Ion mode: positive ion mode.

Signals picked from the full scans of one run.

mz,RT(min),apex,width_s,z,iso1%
484.378,12.06,5.2e1,9,1,31
440.345,12.09,4.9e1,10,-,-
111.017,12.12,2.6e2,7,-,-
112.015,12.12,1.2e2,7,-,-
140.988,12.14,8.1e1,14,-,-
182.960,12.16,4.5e1,26,-,-
496.332,12.16,3.7e1,7,-,-
145.953,12.21,7.7e1,177,-,-
139.984,12.21,4.6e1,11,-,-
184.984,12.52,7.2e1,162,-,-
279.156,12.60,3.8e1,10,-,-
140.993,12.62,6.2e1,26,-,-
149.022,12.63,7.3e1,9,-,-
205.084,12.63,4.4e1,5,-,-
186.977,12.70,3.8e1,7,-,-
111.017,12.80,2.0e2,5,-,-
112.015,12.80,8.6e1,4,-,-
243.882,13.11,5.9e1,58,-,-
141.962,13.16,5.3e1,18,-,-
139.987,13.20,4.9e1,87,-,-
182.961,13.23,5.2e1,55,-,-
133.974,13.31,4.4e1,85,-,-
111.017,13.43,2.1e2,14,-,-
112.015,13.48,7.8e1,10,-,-
139.987,13.57,4.4e1,40,-,-
139.989,13.59,3.8e1,12,-,-
112.014,13.64,9.1e1,8,-,-
243.883,13.65,5.3e1,9,-,-
182.961,13.67,6.1e1,19,-,-
570.449,13.84,4.8e1,13,-,-
145.954,13.93,5.8e1,46,-,-
570.458,13.93,4.8e1,9,-,-
658.503,13.94,8.9e1,32,-,-
614.477,13.96,1.0e2,11,-,-
570.449,14.00,8.4e1,20,-,-
526.425,14.06,7.6e1,30,1,33
111.017,14.08,2.3e2,10,-,-
184.984,14.10,6.9e1,22,-,-
445.114,14.10,5.4e1,6,-,-
482.394,14.10,4.8e1,17,1,42
463.126,14.11,4.2e1,8,1,37
746.557,14.13,4.4e1,11,-,-
140.993,14.17,5.3e1,31,-,-
659.507,14.22,3.9e1,28,-,-
614.478,14.25,8.6e1,10,1,33
243.883,14.44,6.6e1,7,-,-
570.444,14.47,4.3e1,31,-,-
614.478,14.56,4.2e1,13,-,-
427.372,14.61,5.1e1,6,-,-
526.421,14.64,4.1e1,18,1,33
256.259,14.68,1.3e2,8,-,-
140.993,14.76,4.6e1,7,-,-
270.276,14.86,1.3e2,7,-,-
282.274,14.91,1.9e2,6,-,-
283.272,14.93,3.7e1,9,-,-
245.880,14.98,4.6e1,30,-,-
245.876,15.00,4.2e1,10,-,-
139.986,15.03,5.1e1,17,-,-
621.261,15.12,3.6e2,5,1,46
620.253,15.12,1.5e2,5,-,-
147.933,15.12,4.1e1,18,-,-
113.963,15.13,5.2e1,36,-,-
245.879,15.15,5.2e1,29,-,-
111.017,15.17,2.2e2,21,-,-
112.014,15.17,9.9e1,15,-,-
145.954,15.17,4.7e1,51,-,-
100.506,15.19,3.8e2,46,-,-
100.010,15.19,1.0e2,35,-,-
141.957,15.22,4.7e1,31,-,-
184.980,15.22,4.4e1,7,-,-
243.881,15.25,1.1e2,82,-,-
140.989,15.25,6.5e1,18,-,-
182.959,15.29,8.6e1,63,-,-
133.974,15.29,6.0e1,29,-,-
147.931,15.30,4.6e1,11,-,-
139.986,15.32,4.1e1,16,-,-
138.977,15.34,8.7e1,44,-,-
117.959,15.34,8.0e1,36,-,-
101.506,15.34,6.9e1,43,-,-
115.964,15.36,1.7e2,39,-,-
371.097,15.36,1.1e2,6,-,-
555.172,15.36,4.8e1,6,-,-
593.268,15.37,3.8e1,5,-,-
101.965,15.39,4.0e1,26,-,-
271.267,15.53,1.0e3,5,1,29
240.267,15.53,6.2e1,7,-,-
256.259,15.54,5.1e1,7,-,-
385.347,15.66,5.9e1,15,-,-
484.401,15.71,7.9e1,13,1,33
338.336,15.73,4.1e2,11,1,29
384.340,15.73,2.8e2,10,1,27
406.326,15.73,5.4e1,10,1,34
138.976,15.78,4.4e1,7,-,-
111.017,15.81,1.2e2,7,-,-
112.014,15.81,4.7e1,7,-,-
408.918,15.87,9.2e1,7,-,-
147.933,15.90,5.2e1,46,-,-
243.879,15.92,5.7e1,10,1,27
284.289,16.02,2.8e2,7,1,24
111.016,16.02,4.4e1,18,-,-
310.305,16.09,5.6e2,5,1,23
102.091,16.12,4.2e1,13,-,-
336.320,16.24,9.8e1,5,1,24
338.334,16.31,3.9e1,15,-,-
149.931,16.36,4.9e1,104,-,-
607.282,16.38,1.3e2,4,-,-
147.931,16.39,5.4e1,37,-,-
102.083,16.44,4.6e1,9,-,-
101.069,16.60,2.7e2,119,-,-
391.280,16.77,7.2e1,8,-,-
536.155,17.06,1.1e2,6,-,-
338.335,17.07,4.7e2,5,-,-
228.193,17.07,1.7e2,4,-,-
536.162,17.07,1.0e2,5,-,-
226.177,17.07,6.3e1,5,-,-
102.091,17.12,3.9e1,19,-,-
102.090,17.62,8.6e1,12,-,-
102.127,17.62,7.6e1,7,1,6
226.948,17.74,9.7e1,8,-,-
430.908,17.74,4.4e1,6,-,-
103.962,17.82,2.1e2,4,-,-
482.813,17.82,1.2e2,7,-,-
137.963,17.84,2.3e2,6,-,-
299.880,17.84,1.1e2,7,-,-
153.962,17.84,9.0e1,6,-,-
308.882,17.84,8.5e1,5,-,-
272.884,17.84,7.0e1,6,-,-
268.882,17.84,6.5e1,4,-,-
146.980,17.84,5.8e1,11,-,-
243.883,17.84,5.6e1,5,-,-
140.952,17.85,2.9e2,11,-,-
154.966,17.85,2.1e2,9,-,-
270.881,17.85,1.0e2,9,-,-
144.981,17.85,9.4e1,8,-,-
126.967,17.85,6.8e1,7,-,-
108.962,17.87,1.1e2,11,-,-
204.964,17.87,4.1e1,12,-,-
112.957,17.91,1.6e2,14,-,-
110.016,17.91,3.9e1,8,-,-
365.784,17.91,3.8e1,7,-,-
142.963,17.92,1.1e2,16,-,-
263.860,17.94,1.1e2,12,-,-
111.969,17.94,8.5e1,14,-,-
480.690,17.94,6.5e1,15,-,-
136.459,17.94,6.1e1,10,-,-
276.881,17.94,4.0e1,6,-,-
141.955,17.96,8.1e2,18,1,17
158.958,17.96,6.6e2,21,-,-
113.960,17.96,6.5e2,18,-,-
453.776,17.96,2.0e2,10,-,-
246.860,17.96,1.9e2,14,-,-
128.951,17.96,1.8e2,17,-,-
408.777,17.96,1.6e2,13,-,-
114.967,17.96,1.6e2,17,-,-
185.982,17.96,8.3e1,15,-,-
260.873,17.96,8.0e1,10,-,-
275.886,17.96,7.8e1,12,-,-
597.632,17.96,4.1e1,8,-,-
159.965,17.97,1.3e2,16,-,-
494.800,17.97,6.8e1,10,-,-
409.769,17.97,5.6e1,7,-,-
408.782,17.99,1.5e2,9,-,-
117.935,17.99,1.2e2,16,-,-
287.883,17.99,1.1e2,12,-,-
139.963,17.99,8.3e1,7,-,-
261.864,17.99,6.1e1,7,-,-
512.810,17.99,5.9e1,12,-,-
130.965,18.01,1.8e2,20,-,-
301.856,18.01,8.7e1,5,-,-
155.001,18.01,8.2e1,16,-,-
256.851,18.02,7.0e1,13,-,-
255.850,18.02,5.2e1,17,-,-
447.755,18.02,3.9e1,9,-,-
298.852,18.04,9.1e1,11,-,-
302.848,18.04,8.7e1,8,-,-
256.856,18.04,7.3e1,12,-,-
253.853,18.04,4.9e1,13,-,-
304.854,18.06,1.3e2,10,-,-
259.853,18.06,8.4e1,15,-,-
257.847,18.06,6.8e1,17,-,-
449.762,18.06,4.1e1,17,-,-
443.752,18.08,4.1e1,11,-,-
300.856,18.09,7.5e1,18,-,-
439.752,18.09,3.8e1,11,-,-
439.759,18.11,4.9e1,12,-,-
445.757,18.13,4.2e1,11,-,-
453.772,18.14,5.9e1,6,-,-
443.759,18.16,4.6e1,18,-,-
382.835,18.19,3.9e1,22,-,-
145.951,18.23,7.0e1,4,-,-
304.849,18.26,6.0e1,10,-,-
145.955,18.31,8.2e1,6,-,-
145.931,18.62,6.6e1,9,-,-
128.948,18.62,4.1e1,6,-,-
140.996,18.64,7.7e1,12,-,-
114.961,18.74,4.7e1,30,-,-
145.926,18.82,6.9e1,22,-,-
182.963,18.86,3.9e1,24,-,-
182.960,18.99,4.5e1,28,-,-
145.927,19.15,5.6e1,15,-,-
